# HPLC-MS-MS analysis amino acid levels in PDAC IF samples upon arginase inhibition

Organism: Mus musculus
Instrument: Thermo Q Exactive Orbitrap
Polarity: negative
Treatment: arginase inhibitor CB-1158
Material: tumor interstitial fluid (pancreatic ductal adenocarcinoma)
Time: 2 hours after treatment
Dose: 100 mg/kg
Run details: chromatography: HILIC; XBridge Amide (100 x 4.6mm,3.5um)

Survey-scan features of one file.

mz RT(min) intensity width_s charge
92.0344 7.43 2.9e5 7 -
161.0092 7.43 9.2e4 28 -
157.0870 7.43 4.0e4 17 -
243.0622 7.46 9.0e5 9 1
283.0784 7.46 4.0e5 10 -
123.9021 7.46 2.9e5 34 -
238.0191 7.46 1.9e5 7 -
375.1481 7.46 1.8e5 11 -
340.1253 7.46 1.7e5 10 -
222.0983 7.46 1.5e5 17 -
254.0154 7.46 1.5e5 27 -
328.0742 7.46 1.3e5 11 -
285.0941 7.46 1.3e5 7 -
222.0450 7.46 1.3e5 10 -
250.9817 7.46 1.1e5 11 -
220.0827 7.46 1.1e5 11 -
147.0663 7.46 1.1e5 9 -
282.0845 7.46 1.0e5 7 -
293.0516 7.46 8.6e4 11 -
250.0455 7.46 7.1e4 13 -
312.1303 7.46 6.4e4 6 -
211.9864 7.46 6.1e4 17 -
176.8434 7.46 5.1e4 15 -
127.8974 7.46 4.0e4 21 -
202.0264 7.46 3.7e4 13 -
153.0543 7.48 9.1e5 11 -
156.0535 7.48 8.7e5 13 -
92.9280 7.48 7.7e5 7 -
108.9019 7.48 5.9e5 7 -
201.0536 7.48 5.1e5 7 -
236.0607 7.48 4.1e5 10 -
190.0357 7.48 4.0e5 27 -
185.0223 7.48 2.7e5 17 -
165.0772 7.48 2.0e5 7 -
217.0829 7.48 1.8e5 7 -
209.9892 7.48 1.8e5 23 -
227.9904 7.48 1.6e5 10 -
155.0570 7.48 1.6e5 11 -
212.0162 7.48 1.6e5 10 -
246.0207 7.48 1.6e5 10 -
223.9968 7.48 1.4e5 24 -
393.2781 7.48 1.3e5 19 -
203.0507 7.48 1.1e5 9 -
174.0127 7.48 1.0e5 23 -
214.0130 7.48 9.6e4 10 -
100.0404 7.48 8.8e4 13 -
206.0024 7.48 8.4e4 6 -
312.0472 7.48 8.0e4 10 -
216.9939 7.48 6.5e4 23 -
229.9874 7.48 6.3e4 7 -
328.0233 7.48 5.2e4 7 -
159.1027 7.48 5.1e4 13 -
87.0454 7.50 5.7e5 10 -
252.0346 7.50 3.0e5 10 -
211.0825 7.50 1.9e5 11 -
230.0468 7.50 1.6e5 11 -
144.0020 7.50 1.2e5 26 -
225.9939 7.50 4.9e4 8 -
282.0456 7.50 4.8e4 13 -
144.0455 7.50 4.4e4 28 -
121.9441 7.50 3.8e4 13 -
89.0480 7.53 7.1e5 11 -
159.0106 7.53 4.3e5 7 -
158.0146 7.53 1.1e5 10 -
105.0507 7.53 1.0e5 10 -
132.9674 7.53 1.0e5 7 -
311.0624 7.53 7.6e4 8 -
197.0668 7.53 6.9e4 14 -
292.0925 7.53 6.4e4 11 -
154.1096 7.53 5.4e4 10 -
282.2524 7.53 3.6e4 14 -
116.9725 7.55 6.4e5 24 -
172.0302 7.55 2.5e5 11 -
72.9933 7.55 1.7e5 21 -
192.9587 7.55 1.7e5 24 -
162.0773 7.55 1.4e5 11 -
152.0484 7.55 1.3e5 11 -
306.1263 7.55 1.3e5 8 -
127.9990 7.55 9.8e4 10 -
249.0789 7.55 8.7e4 13 -
148.9414 7.55 4.8e4 10 -
96.9874 7.55 4.1e4 7 -
176.0930 7.57 6.5e5 10 1
296.0990 7.57 4.5e5 8 -
201.0256 7.57 3.6e5 29 -
227.0772 7.57 2.6e5 7 -
267.0357 7.57 2.3e5 8 -
249.0252 7.57 2.3e5 7 -
238.9939 7.57 1.2e5 8 -
298.1146 7.57 1.1e5 8 -
144.0303 7.57 1.1e5 13 -
211.0014 7.57 1.1e5 13 -
367.1363 7.57 1.0e5 8 -
188.0201 7.57 1.0e5 20 -
235.0631 7.57 8.1e4 6 -
104.0353 7.57 7.3e4 14 -
187.0226 7.57 6.9e4 8 -
116.0255 7.57 6.2e4 28 -
124.9881 7.57 5.4e4 21 -
118.0228 7.57 4.4e4 19 -
141.0623 7.57 3.3e4 10 -
136.8917 7.60 7.3e5 14 -
132.9465 7.60 3.1e5 24 -
241.0928 7.60 2.6e5 7 -
130.0147 7.60 1.7e5 34 -
144.9734 7.60 1.1e5 27 -
213.0438 7.60 8.7e4 16 -
141.0112 7.60 8.5e4 10 -
167.8777 7.60 8.0e4 36 -
338.0734 7.60 6.8e4 9 -
243.1349 7.60 5.7e4 24 -
266.0516 7.60 4.6e4 6 -
220.9960 7.60 4.4e4 19 -
140.0353 7.60 4.3e4 17 -
188.0931 7.60 3.5e4 19 -
208.1191 7.62 5.1e5 10 -
281.0515 7.62 3.5e5 9 -
263.0408 7.62 2.9e5 7 -
349.1257 7.62 2.8e5 10 -
227.0592 7.62 2.6e5 13 -
310.1146 7.62 2.3e5 9 -
198.0902 7.62 2.0e5 10 -
223.0200 7.62 1.6e5 15 -
280.1039 7.62 1.4e5 9 -
255.0721 7.62 1.1e5 7 -
299.0064 7.62 9.5e4 13 -
125.9003 7.62 9.1e4 10 -
351.1415 7.62 8.3e4 6 -
280.0675 7.62 7.9e4 14 -
234.9757 7.62 7.8e4 36 -
194.1033 7.62 7.0e4 9 -
252.1452 7.62 6.4e4 9 -
314.9804 7.62 6.4e4 11 -
200.0873 7.62 6.3e4 7 -
156.9975 7.62 6.2e4 23 -
235.9736 7.62 5.8e4 29 -
203.0232 7.62 5.5e4 26 -
228.0497 7.62 4.9e4 9 -
140.9716 7.62 3.6e4 17 -
302.0520 7.64 3.1e5 10 -
320.0627 7.64 2.8e5 13 -
210.0384 7.64 1.5e5 10 -
326.1100 7.64 1.5e5 17 -
353.2153 7.64 1.2e5 9 -
127.0514 7.64 1.2e5 13 -
202.1085 7.64 9.1e4 10 -
329.1705 7.64 7.8e4 6 -
128.0418 7.64 7.4e4 9 -
393.2101 7.64 6.9e4 6 -
224.0231 7.64 5.6e4 7 -
213.0131 7.64 5.2e4 8 -
62.0213 7.64 4.8e4 29 -
196.9944 7.64 4.2e4 7 -
288.0708 7.67 3.0e5 10 -
158.1186 7.67 1.6e5 10 -
122.0802 7.67 1.1e5 7 -
262.1295 7.67 9.8e4 9 -
133.0459 7.67 7.4e4 8 -
192.0982 7.67 6.6e4 7 -
120.0166 7.67 3.5e4 7 -
189.0906 7.69 6.9e5 10 -
146.0823 7.69 6.6e5 11 -
134.8947 7.69 5.7e5 7 -
96.9696 7.69 4.7e5 6 -
365.1206 7.69 3.9e5 8 -
187.0725 7.69 3.2e5 8 -
272.0968 7.69 2.5e5 10 -
164.0122 7.69 1.8e5 6 -
264.0265 7.69 1.7e5 9 -
129.0324 7.69 1.5e5 9 -
278.0437 7.69 1.3e5 9 -
172.9581 7.69 1.1e5 26 -
248.0525 7.69 9.8e4 7 -
257.0779 7.69 9.0e4 7 -
203.0674 7.69 8.1e4 10 -
226.0706 7.69 7.1e4 7 -
127.0769 7.69 6.7e4 8 -
136.9913 7.69 6.4e4 24 -
200.0332 7.69 5.2e4 6 -
308.0989 7.72 5.6e5 8 -
198.0747 7.72 3.1e5 8 -
116.0675 7.72 2.5e5 14 -
204.0884 7.72 2.2e5 8 -
236.0777 7.72 2.1e5 11 -
214.0489 7.72 2.1e5 8 -
79.9568 7.72 1.9e5 4 -
171.0664 7.72 1.6e5 14 -
220.0625 7.72 1.5e5 10 -
266.0700 7.72 1.5e5 11 -
116.0663 7.72 1.0e5 7 -
286.0820 7.72 1.0e5 7 -
302.0006 7.72 7.6e4 8 -
338.1099 7.72 7.2e4 6 -
218.0733 7.72 6.8e4 7 -
260.1201 7.72 6.3e4 7 -
169.8774 7.72 6.1e4 37 -
299.0735 7.72 5.4e4 8 -
158.9951 7.72 4.9e4 20 -
172.0703 7.72 3.9e4 8 -
89.4170 7.74 1.4e5 8 -
